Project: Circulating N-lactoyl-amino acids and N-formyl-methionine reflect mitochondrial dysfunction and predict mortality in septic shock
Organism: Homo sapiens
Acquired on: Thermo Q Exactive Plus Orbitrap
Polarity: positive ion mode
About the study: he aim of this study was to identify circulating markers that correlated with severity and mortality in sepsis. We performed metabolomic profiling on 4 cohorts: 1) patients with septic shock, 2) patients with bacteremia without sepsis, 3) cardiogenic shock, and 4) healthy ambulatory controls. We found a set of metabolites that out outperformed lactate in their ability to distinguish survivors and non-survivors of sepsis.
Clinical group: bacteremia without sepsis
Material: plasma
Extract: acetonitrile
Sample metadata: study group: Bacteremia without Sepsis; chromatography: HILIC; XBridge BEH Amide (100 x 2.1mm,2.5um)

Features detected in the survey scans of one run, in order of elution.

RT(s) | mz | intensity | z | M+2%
220 | 283.007 | 7.4e4 | - | -
220 | 107.049 | 5.6e4 | - | -
220 | 574.241 | 3.6e4 | - | -
220 | 154.086 | 3.2e4 | - | -
221 | 129.066 | 4.0e5 | - | -
221 | 147.076 | 3.1e5 | - | -
221 | 630.420 | 2.4e5 | 1 | -
221 | 332.243 | 2.1e5 | 1 | -
221 | 207.113 | 2.0e5 | - | -
221 | 383.330 | 1.6e5 | 1 | -
221 | 232.043 | 1.2e5 | - | -
221 | 148.043 | 9.2e4 | - | -
221 | 230.046 | 9.0e4 | - | -
221 | 158.154 | 8.8e4 | - | -
221 | 464.191 | 7.6e4 | - | -
221 | 401.341 | 5.9e4 | - | -
221 | 88.063 | 5.9e4 | - | -
221 | 613.393 | 5.0e4 | - | -
221 | 150.055 | 4.8e4 | - | -
221 | 698.197 | 4.7e4 | - | -
221 | 71.037 | 4.2e4 | - | -
221 | 723.051 | 4.0e4 | - | -
221 | 244.131 | 3.6e4 | - | -
221 | 344.243 | 3.5e4 | - | -
222 | 179.040 | 7.2e5 | - | -
222 | 393.050 | 7.1e5 | - | -
222 | 177.043 | 7.0e5 | - | -
222 | 499.056 | 5.9e5 | - | -
222 | 285.047 | 5.7e5 | - | -
222 | 84.044 | 5.1e5 | 1 | -
222 | 501.053 | 4.3e5 | - | -
222 | 287.044 | 3.8e5 | - | -
222 | 395.047 | 3.7e5 | - | -
222 | 283.050 | 3.7e5 | - | -
222 | 248.091 | 3.5e5 | - | -
222 | 389.056 | 3.3e5 | - | -
222 | 450.047 | 3.2e5 | - | -
222 | 707.075 | 2.9e5 | 1 | -
222 | 181.037 | 2.3e5 | - | -
222 | 247.108 | 2.2e5 | - | -
222 | 503.050 | 2.2e5 | - | -
222 | 280.154 | 2.1e5 | 1 | -
222 | 553.058 | 1.8e5 | - | -
222 | 136.076 | 1.7e5 | - | -
222 | 495.062 | 1.6e5 | - | -
222 | 79.228 | 1.5e5 | - | -
222 | 551.061 | 1.3e5 | - | -
222 | 319.165 | 1.3e5 | 1 | -
222 | 79.006 | 1.2e5 | - | -
222 | 339.047 | 1.2e5 | - | -
222 | 605.061 | 1.1e5 | 1 | -
222 | 266.115 | 1.1e5 | - | -
222 | 658.066 | 1.0e5 | - | -
222 | 459.252 | 9.7e4 | - | -
222 | 555.055 | 9.5e4 | - | -
222 | 412.305 | 9.1e4 | - | -
222 | 452.044 | 8.5e4 | - | -
222 | 445.053 | 7.7e4 | - | -
222 | 447.050 | 7.5e4 | - | -
222 | 873.074 | 7.4e4 | - | -
222 | 171.076 | 6.8e4 | - | -
222 | 79.672 | 5.6e4 | - | -
222 | 875.071 | 5.0e4 | - | -
222 | 664.056 | 4.3e4 | - | -
222 | 194.070 | 4.1e4 | - | -
222 | 109.101 | 3.2e4 | - | -
223 | 74.096 | 5.0e5 | - | -
223 | 683.197 | 3.9e5 | 1 | 8
223 | 456.331 | 2.8e5 | 1 | -
223 | 344.041 | 2.2e5 | - | -
223 | 202.053 | 2.0e5 | - | -
223 | 139.063 | 1.3e5 | - | -
223 | 289.041 | 1.3e5 | - | -
223 | 126.022 | 1.2e5 | - | -
223 | 205.064 | 8.6e4 | - | -
223 | 127.050 | 6.7e4 | - | -
223 | 694.382 | 6.5e4 | - | -
223 | 168.032 | 6.2e4 | - | -
223 | 365.320 | 5.1e4 | - | -
223 | 105.090 | 5.0e4 | - | -
223 | 113.107 | 4.9e4 | - | -
223 | 319.128 | 4.8e4 | - | -
223 | 108.081 | 4.4e4 | - | -
223 | 449.047 | 3.8e4 | - | -
223 | 129.102 | 3.4e4 | - | -
223 | 184.097 | 3.3e4 | - | -
223 | 145.032 | 3.3e4 | - | -
224 | 203.048 | 3.3e5 | - | -
224 | 188.128 | 2.7e5 | - | -
224 | 217.107 | 2.5e5 | - | -
224 | 142.123 | 2.0e5 | - | -
224 | 272.185 | 1.7e5 | - | -
224 | 867.279 | 1.6e5 | 1 | -
224 | 239.091 | 1.6e5 | - | -
224 | 160.042 | 1.5e5 | - | -
224 | 153.041 | 1.4e5 | - | -
224 | 124.039 | 1.1e5 | - | -
224 | 120.011 | 1.0e5 | - | -
224 | 190.107 | 1.0e5 | - | -
224 | 124.112 | 9.8e4 | - | -
